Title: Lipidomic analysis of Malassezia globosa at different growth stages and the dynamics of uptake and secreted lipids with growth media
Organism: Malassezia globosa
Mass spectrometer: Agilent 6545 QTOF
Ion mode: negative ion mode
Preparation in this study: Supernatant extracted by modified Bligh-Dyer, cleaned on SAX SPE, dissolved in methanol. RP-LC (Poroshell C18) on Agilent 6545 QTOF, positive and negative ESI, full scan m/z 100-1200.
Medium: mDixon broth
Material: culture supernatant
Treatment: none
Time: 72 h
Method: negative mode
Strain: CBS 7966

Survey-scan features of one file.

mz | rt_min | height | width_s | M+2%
457.298 | 9.11 | 9.5e2 | 4 | -
429.286 | 9.12 | 1.4e3 | 16 | -
163.003 | 9.12 | 1.0e3 | 3 | -
168.836 | 9.13 | 1.5e3 | 7 | -
311.297 | 9.13 | 9.6e2 | 5 | -
160.009 | 9.16 | 1.2e3 | 6 | -
115.920 | 9.18 | 1.9e3 | 7 | -
103.002 | 9.18 | 1.4e3 | 4 | -
177.016 | 9.19 | 9.5e2 | 7 | -
738.183 | 9.20 | 9.3e2 | 16 | -
684.523 | 9.21 | 1.4e3 | 4 | -
221.024 | 9.22 | 9.6e2 | 9 | -
785.171 | 9.24 | 1.2e3 | 7 | -
234.026 | 9.25 | 1.7e3 | 4 | -
174.024 | 9.25 | 1.6e3 | 8 | -
737.183 | 9.26 | 1.1e3 | 18 | -
231.014 | 9.27 | 1.1e3 | 13 | -
783.171 | 9.28 | 1.8e3 | 14 | -
232.012 | 9.29 | 2.2e3 | 12 | -
261.042 | 9.30 | 9.4e2 | 7 | -
782.174 | 9.30 | 1.0e3 | 11 | -
192.015 | 9.31 | 9.9e2 | 2 | -
335.013 | 9.32 | 9.4e2 | 4 | -
107.025 | 9.33 | 1.0e3 | 6 | -
670.515 | 9.34 | 1.3e3 | 4 | -
177.001 | 9.34 | 1.1e3 | 3 | -
245.029 | 9.35 | 1.0e3 | 6 | -
669.512 | 9.35 | 2.2e3 | 4 | -
133.009 | 9.36 | 2.1e3 | 4 | -
284.268 | 9.41 | 1.3e3 | 3 | -
955.971 | 9.42 | 1.9e3 | 14 | -
233.030 | 9.42 | 1.1e3 | 6 | -
220.027 | 9.42 | 1.1e3 | 3 | -
246.028 | 9.42 | 1.0e3 | 3 | -
293.179 | 9.42 | 1.3e3 | 4 | -
132.021 | 9.42 | 9.5e2 | 3 | -
698.539 | 9.43 | 1.4e3 | 3 | -
146.012 | 9.44 | 1.3e3 | 16 | -
143.901 | 9.45 | 1.4e3 | 3 | -
218.928 | 9.45 | 1.2e3 | 2 | -
